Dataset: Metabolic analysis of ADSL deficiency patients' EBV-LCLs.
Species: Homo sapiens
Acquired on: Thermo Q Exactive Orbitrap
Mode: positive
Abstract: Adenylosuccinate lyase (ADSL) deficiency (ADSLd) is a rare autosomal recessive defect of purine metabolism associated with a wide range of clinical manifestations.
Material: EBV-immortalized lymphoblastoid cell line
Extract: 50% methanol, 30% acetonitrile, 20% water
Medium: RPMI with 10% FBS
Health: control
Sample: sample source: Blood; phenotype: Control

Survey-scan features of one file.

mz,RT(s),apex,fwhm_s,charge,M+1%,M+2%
98.984,674,4.7e5,5,-,-,-
433.116,674,3.0e5,8,-,-,-
325.610,674,2.9e5,8,-,-,-
247.082,674,2.1e5,8,-,-,-
212.125,674,1.6e5,11,-,-,-
131.053,674,8.3e4,11,-,-,-
315.158,675,6.2e5,38,-,-,-
656.252,675,5.9e5,10,1,17,-
233.915,675,3.4e5,51,-,-,-
86.096,675,2.3e5,6,-,-,-
145.134,675,2.0e5,117,-,-,-
110.060,675,1.9e5,6,-,-,-
225.135,677,2.8e5,72,-,-,-
212.064,677,2.6e5,15,-,-,-
461.138,677,2.4e5,11,-,-,-
548.171,677,2.4e5,4,-,-,-
423.183,677,1.7e5,15,-,-,-
74.096,678,4.9e5,73,-,-,-
268.030,678,3.7e5,16,-,-,-
427.154,678,2.7e5,11,-,-,-
360.150,678,2.6e5,10,-,-,-
339.621,678,2.3e5,15,-,-,-
313.176,678,2.2e5,61,-,-,-
249.134,678,1.7e5,75,-,-,-
146.092,678,1.7e5,28,-,-,-
208.108,678,1.5e5,6,-,-,-
124.059,678,1.5e5,16,-,-,-
306.076,678,1.5e5,6,-,-,-
321.140,679,9.6e5,10,1,11,-
365.105,679,3.7e5,9,-,-,-
336.140,679,2.6e5,8,-,-,-
202.107,679,2.5e5,399,-,-,-
238.092,679,2.4e5,6,-,-,-
334.001,679,2.2e5,14,-,-,-
94.065,679,2.0e5,8,-,-,-
199.144,679,1.8e5,8,-,-,-
559.158,679,1.6e5,14,-,-,-
333.169,679,1.5e5,19,-,-,-
103.087,679,1.3e5,47,-,-,-
380.337,679,1.2e5,15,-,-,-
212.106,681,3.5e5,35,-,-,-
576.193,681,3.3e5,9,-,-,-
192.032,681,2.3e5,8,-,-,-
212.128,681,2.1e5,15,-,-,-
424.363,681,1.8e5,26,-,-,-
318.178,681,1.1e5,5,-,-,-
276.107,681,1.1e5,8,-,-,-
186.053,681,1.0e5,9,-,-,-
157.170,682,9.2e5,51,-,-,-
252.049,682,2.2e5,33,-,-,-
144.085,682,2.0e5,107,-,-,-
110.071,682,1.7e5,57,-,-,-
126.136,682,1.5e5,9,-,-,-
383.217,682,1.4e5,62,-,-,-
271.166,682,1.3e5,4,-,-,-
213.123,683,1.2e5,57,-,-,-
324.045,683,1.0e5,5,-,-,-
231.098,684,8.1e5,11,-,-,-
156.077,684,6.2e5,34,-,-,-
113.071,684,1.1e5,9,-,-,-
212.033,684,8.3e4,11,-,-,-
139.050,686,1.4e5,11,-,-,-
173.021,686,1.3e5,9,-,-,-
178.107,686,9.7e4,57,-,-,-
212.103,687,2.4e5,16,-,-,-
151.123,687,1.9e5,78,-,-,-
245.150,687,1.9e5,53,-,-,-
482.405,687,1.6e5,140,-,-,-
162.984,687,1.3e5,43,-,-,-
212.113,687,1.0e5,13,-,-,-
203.956,687,8.2e4,13,-,-,-
132.066,688,3.8e5,20,-,-,-
171.076,688,2.6e5,33,-,-,-
258.110,688,2.3e5,6,-,-,-
255.064,688,1.8e5,8,-,-,-
162.113,688,1.6e5,13,-,-,-
204.123,688,1.6e5,10,-,-,-
184.980,688,1.4e5,9,-,-,-
304.300,688,1.4e5,61,-,-,-
526.431,688,1.4e5,19,-,-,-
452.394,688,1.2e5,54,-,-,-
520.332,688,1.2e5,59,-,-,-
256.059,688,1.1e5,15,-,-,-
205.082,688,1.1e5,14,-,-,-
172.110,688,8.9e4,16,-,-,-
226.107,688,8.2e4,14,-,-,-
252.159,688,8.2e4,6,-,-,-
296.918,688,7.8e4,10,-,-,-
239.149,689,2.0e5,305,-,-,-
268.893,689,1.2e5,16,-,-,-
237.196,689,9.2e4,20,-,-,-
179.107,689,8.6e4,11,-,-,-
250.988,689,8.2e4,13,-,-,-
127.087,691,2.1e5,63,-,-,-
138.066,691,1.7e5,71,-,-,-
160.181,691,1.6e5,39,-,-,-
215.125,691,1.2e5,15,-,-,-
378.071,691,1.1e5,6,-,-,-
172.133,691,9.5e4,13,-,-,-
426.047,691,9.0e4,20,-,-,-
141.051,691,8.2e4,11,-,-,-
280.165,691,8.0e4,13,-,-,-
325.043,692,4.2e5,13,-,-,-
168.946,692,2.7e5,20,-,-,-
106.086,692,1.6e5,68,-,-,-
309.138,692,1.3e5,18,-,-,-
144.927,692,1.3e5,16,-,-,-
245.061,692,1.3e5,9,-,-,-
237.170,692,9.0e4,43,-,-,-
202.922,693,2.6e5,20,-,-,-
234.918,693,2.5e5,18,-,-,-
241.031,693,1.2e5,11,-,-,-
610.184,693,1.1e5,58,-,-,-
347.025,693,8.6e4,6,-,-,-
239.089,693,8.2e4,25,-,-,-
432.280,694,2.0e5,412,-,-,-
560.079,694,2.0e5,10,-,-,-
136.097,694,1.7e5,13,-,-,-
139.050,694,1.4e5,8,-,-,-
191.066,694,1.2e5,9,-,-,-
274.910,694,1.2e5,15,-,-,-
144.102,694,1.2e5,21,-,-,-
126.074,694,1.2e5,59,-,-,-
112.051,696,2.8e5,15,-,-,-
190.098,696,1.8e5,109,-,-,-
147.984,696,1.6e5,73,-,-,-
425.044,696,1.5e5,16,-,-,-
164.981,696,1.0e5,30,-,-,-
158.173,696,1.0e5,38,-,-,-
95.024,696,9.5e4,8,-,-,-
348.990,696,8.8e4,15,-,-,-
88.076,697,9.5e5,21,-,-,-
275.104,697,8.0e5,43,-,-,-
105.042,697,3.9e5,43,-,-,-
431.073,697,3.8e5,10,-,-,-
166.086,697,1.6e5,28,-,-,-
214.969,697,1.1e5,6,-,-,-
206.140,697,1.0e5,46,-,-,-
269.111,697,9.9e4,34,-,-,-
354.285,697,9.4e4,57,-,-,-
254.139,697,8.4e4,13,-,-,-
203.053,698,8.1e5,10,-,-,-
244.079,698,6.2e5,13,-,-,-
262.103,698,2.0e5,10,-,-,-
302.064,698,2.0e5,9,-,-,-
251.054,698,1.9e5,33,-,-,-
298.097,698,1.9e5,19,-,-,-
130.159,698,1.8e5,67,-,-,-
284.053,698,1.5e5,11,-,-,-
293.084,698,1.4e5,8,-,-,-
228.269,698,1.0e5,63,-,-,-
190.993,698,1.0e5,9,-,-,-
212.179,698,7.7e4,62,-,-,-
193.095,699,8.2e5,16,1,9,-
98.984,699,4.5e5,23,-,-,-
160.097,699,3.9e5,230,-,-,-
140.068,699,1.5e5,19,-,-,-
198.124,699,1.3e5,33,-,-,-
130.123,699,1.2e5,64,-,-,-
205.109,699,1.1e5,44,-,-,-
301.071,699,1.1e5,10,-,-,-
125.084,699,1.0e5,29,-,-,-
109.076,699,9.9e4,48,-,-,-
168.069,699,8.8e4,33,-,-,-
87.044,699,8.8e4,28,-,-,-
227.139,699,7.9e4,38,-,-,-
115.075,699,7.8e4,23,-,-,-
422.036,701,9.2e5,10,1,15,-
652.053,701,7.0e5,13,1,14,-
261.121,701,4.4e5,42,-,-,-
405.009,701,3.7e5,10,-,-,-
674.035,701,3.3e5,14,-,-,-
168.066,701,2.5e5,11,-,-,-
258.110,701,2.1e5,6,-,-,-
169.058,701,1.9e5,16,-,-,-
162.113,701,1.4e5,6,-,-,-
228.084,701,1.3e5,37,-,-,-
350.326,701,1.1e5,63,-,-,-
232.118,701,1.1e5,28,-,-,-
272.150,701,1.0e5,61,-,-,-
117.074,701,9.0e4,39,-,-,-
191.164,701,8.5e4,9,-,-,-
280.164,701,8.3e4,47,-,-,-
132.077,702,8.9e5,11,-,-,-
126.055,702,3.6e5,111,-,-,-
144.066,702,3.5e5,13,-,-,-
157.097,702,2.3e5,56,-,-,-
139.050,702,1.2e5,16,-,-,-
96.044,702,1.1e5,14,-,-,-
426.991,702,8.9e4,5,-,-,-
164.136,702,8.3e4,87,-,-,-
156.066,702,8.3e4,10,-,-,-
114.066,703,2.5e5,23,-,-,-
234.025,703,2.3e5,9,-,-,-
273.167,703,1.1e5,61,-,-,-
250.093,705,1.3e5,14,-,-,-
229.118,705,1.3e5,8,-,-,-
209.069,705,1.2e5,16,-,-,-
237.996,705,9.7e4,9,-,-,-
235.154,705,9.3e4,29,-,-,-
242.158,705,9.1e4,23,-,-,-
122.081,706,5.2e5,48,-,-,-
183.110,706,4.8e5,10,-,-,-
257.149,706,2.0e5,365,-,-,-
335.158,706,9.1e4,28,-,-,-
240.171,706,8.8e4,42,-,-,-
166.065,706,8.1e4,25,-,-,-
161.129,707,2.9e5,19,-,-,-
170.129,707,1.1e5,56,-,-,-
360.047,707,9.3e4,25,-,-,-
98.060,707,8.0e4,18,-,-,-
324.059,708,4.0e5,9,-,-,-
405.199,708,3.3e5,43,1,29,-
615.155,708,2.7e5,11,1,24,-
274.092,708,1.8e5,9,-,-,-
101.107,708,9.6e4,59,-,-,-
147.113,708,8.9e4,20,-,-,-
235.093,708,8.6e4,15,-,-,-
153.066,708,8.2e4,42,-,-,-
202.922,710,2.3e5,14,-,-,-
292.103,710,2.1e5,8,-,-,-
274.910,710,1.4e5,11,-,-,-
203.956,710,1.3e5,13,-,-,-
637.136,710,9.4e4,8,-,-,-
198.185,710,9.2e4,38,-,-,-
296.918,710,8.1e4,10,-,-,-
234.918,711,2.5e5,14,-,-,-
111.067,711,2.0e5,46,-,-,-
248.170,711,1.4e5,107,-,-,-
72.081,711,1.1e5,44,-,-,-
339.621,711,9.0e4,11,-,-,-
308.886,711,8.0e4,6,-,-,-
162.929,711,7.8e4,11,-,-,-
371.036,712,2.0e5,9,-,-,-
268.893,712,1.2e5,11,-,-,-
123.092,712,9.8e4,91,-,-,-
290.161,712,8.0e4,44,-,-,-
168.946,713,3.2e5,13,-,-,-
393.018,713,1.4e5,6,-,-,-
309.204,713,1.4e5,34,-,-,-
105.954,713,9.9e4,82,-,-,-
153.091,713,9.0e4,63,-,-,-
137.046,715,5.3e5,11,-,-,-
207.972,715,3.6e5,8,-,-,-
247.965,715,1.7e5,6,-,-,-
226.068,715,1.3e5,37,-,-,-
270.181,715,1.2e5,40,-,-,-
157.029,715,1.2e5,52,-,-,-
232.041,715,1.0e5,14,-,-,-
89.107,715,8.8e4,16,-,-,-
146.165,716,7.2e5,45,1,9,-
185.990,716,4.7e5,8,-,-,-
87.092,716,1.5e5,40,-,-,-
137.984,716,1.5e5,40,-,-,-
151.087,716,8.2e4,11,-,-,-
88.076,717,8.5e5,29,-,-,-
218.125,717,5.4e5,9,-,-,-
100.112,717,2.3e5,242,-,-,-
205.035,717,2.0e5,13,-,-,-
89.071,717,1.7e5,22,-,-,-
295.150,717,1.1e5,10,-,-,-
164.008,718,5.4e5,13,-,-,-
164.930,718,3.0e5,6,-,-,-
335.074,718,2.8e5,10,-,-,-
559.158,718,2.3e5,5,-,-,-
283.967,718,2.0e5,8,-,-,-
220.004,718,1.3e5,10,-,-,-
212.112,718,1.1e5,17,-,-,-
118.061,718,1.0e5,19,-,-,-
358.050,718,8.5e4,15,-,-,-
283.045,718,8.3e4,8,-,-,-
115.075,718,8.3e4,67,-,-,-
212.109,720,1.4e5,24,-,-,-
256.175,720,1.1e5,393,-,-,-
382.866,720,1.1e5,5,-,-,-
283.175,720,9.1e4,42,-,-,-
353.114,720,7.8e4,5,-,-,-
129.102,721,7.4e5,251,1,7,-
639.124,721,5.5e5,8,1,21,-
191.111,721,2.6e5,72,-,-,-
212.127,721,2.0e5,23,-,-,-
258.110,721,1.7e5,14,-,-,-
120.066,721,1.7e5,134,-,-,-
102.055,721,1.6e5,124,-,-,-
125.107,721,1.6e5,266,-,-,-
228.123,721,1.5e5,91,-,-,-
84.044,721,1.3e5,35,-,-,-
263.124,721,1.1e5,9,-,-,-
174.087,721,9.9e4,19,-,-,-
200.092,721,7.9e4,22,-,-,-
117.091,721,7.8e4,66,-,-,-
293.098,722,1.4e5,11,-,-,-
506.014,722,1.2e5,13,-,-,-
310.087,722,9.2e4,29,-,-,-
112.076,722,8.4e4,39,-,-,-
212.011,722,8.4e4,22,-,-,-
478.835,722,8.2e4,15,-,-,-
536.165,724,1.7e5,169,-,-,-
114.055,724,1.4e5,370,-,-,-
137.065,725,1.9e5,20,-,-,-
196.097,725,7.9e4,56,-,-,-
450.019,726,4.4e5,15,-,-,-
324.059,726,4.2e5,20,-,-,-
260.011,726,2.1e5,53,-,-,-
203.007,726,1.8e5,54,-,-,-
184.070,726,1.6e5,9,-,-,-
275.934,726,1.1e5,25,-,-,-
408.368,726,1.1e5,97,-,-,-
218.984,727,4.1e5,51,-,-,-
126.091,727,8.2e4,58,-,-,-
112.120,727,7.9e4,24,-,-,-
176.962,729,3.1e5,40,-,-,-
336.894,729,2.9e5,25,-,-,-
223.075,729,1.1e5,9,-,-,-
512.415,729,8.1e4,16,-,-,-
184.048,730,1.4e5,9,-,-,-
300.984,730,9.1e4,30,-,-,-
98.984,731,5.2e5,29,-,-,-
243.026,731,1.4e5,10,-,-,-
116.011,731,8.1e4,11,-,-,-
283.019,732,1.1e5,5,-,-,-
316.961,734,1.9e5,38,-,-,-
279.686,734,1.0e5,15,-,-,-
438.842,735,5.8e5,26,-,-,-
416.860,735,3.3e5,28,-,-,-
414.897,735,9.8e4,35,-,-,-
217.988,735,8.4e4,18,-,-,-
433.887,736,1.9e5,25,-,-,-
373.911,736,1.8e5,33,-,-,-
353.921,736,1.5e5,25,-,-,-
256.928,736,1.3e5,25,-,-,-
190.957,737,9.9e4,30,-,-,-
414.884,737,9.9e4,23,-,-,-
218.943,737,9.4e4,33,-,-,-
264.159,737,8.0e4,39,-,-,-
191.066,739,2.0e5,9,-,-,-
239.128,739,8.0e4,19,-,-,-
534.856,739,8.0e4,20,-,-,-
460.824,740,3.2e5,39,-,-,-
452.843,740,9.1e4,19,-,-,-
112.039,741,1.2e5,9,-,-,-
236.995,741,1.0e5,21,-,-,-
142.948,743,9.5e5,188,-,-,-
151.097,743,3.6e5,402,-,-,-
185.092,743,1.6e5,75,-,-,-
181.122,743,9.3e4,32,-,-,-
153.102,743,8.6e4,15,-,-,-
182.085,743,8.3e4,10,-,-,-
150.091,743,8.0e4,33,-,-,-
242.158,743,7.9e4,32,-,-,-
430.862,744,1.5e5,24,-,-,-
133.061,744,1.5e5,73,-,-,-
468.389,744,1.4e5,52,-,-,-
261.037,744,1.0e5,5,-,-,-
295.166,744,8.6e4,63,-,-,-
358.876,745,2.7e5,29,-,-,-
338.902,745,1.9e5,54,-,-,-
250.988,745,1.9e5,51,-,-,-
436.879,745,1.5e5,49,-,-,-
210.113,745,7.8e4,30,-,-,-
143.118,746,2.3e5,140,-,-,-
148.087,746,1.5e5,151,-,-,-
174.076,746,1.4e5,102,-,-,-
188.958,746,1.2e5,40,-,-,-
182.081,746,1.0e5,83,-,-,-
261.145,746,8.5e4,21,-,-,-
96.044,746,7.9e4,46,-,-,-
104.101,748,4.6e5,8,-,-,-
104.136,748,4.1e5,14,-,-,-
104.115,748,2.2e5,8,-,-,-
244.118,748,1.1e5,256,-,-,-
720.078,748,1.1e5,18,-,-,-
104.096,749,5.5e5,8,-,-,-
705.796,749,2.7e5,33,-,-,-
665.038,749,2.0e5,10,-,-,-
170.081,749,2.0e5,374,-,-,-
104.077,749,1.6e5,9,-,-,-
180.102,749,1.1e5,71,-,-,-
184.070,749,9.8e4,10,-,-,-
226.107,749,8.5e4,61,-,-,-
103.087,749,7.8e4,19,-,-,-
705.939,750,7.0e5,24,-,-,-
589.044,750,6.1e5,10,-,-,-
104.114,750,1.9e5,10,-,-,-
273.037,750,1.8e5,10,-,-,-
212.126,750,1.7e5,11,-,-,-
639.124,750,1.6e5,10,-,-,-
104.137,750,1.5e5,5,-,-,-
205.118,750,1.1e5,116,-,-,-
240.142,751,3.2e5,397,-,-,-
611.026,751,1.6e5,9,-,-,-
567.062,751,1.4e5,11,-,-,-
190.050,751,1.2e5,206,-,-,-
426.991,751,9.9e4,8,-,-,-
237.196,751,7.8e4,23,-,-,-
148.060,753,7.5e5,71,-,-,-
134.045,753,1.3e5,15,-,-,-
712.077,753,8.4e4,21,-,-,-
288.253,753,8.2e4,63,-,-,-
618.199,754,7.9e5,24,-,-,-
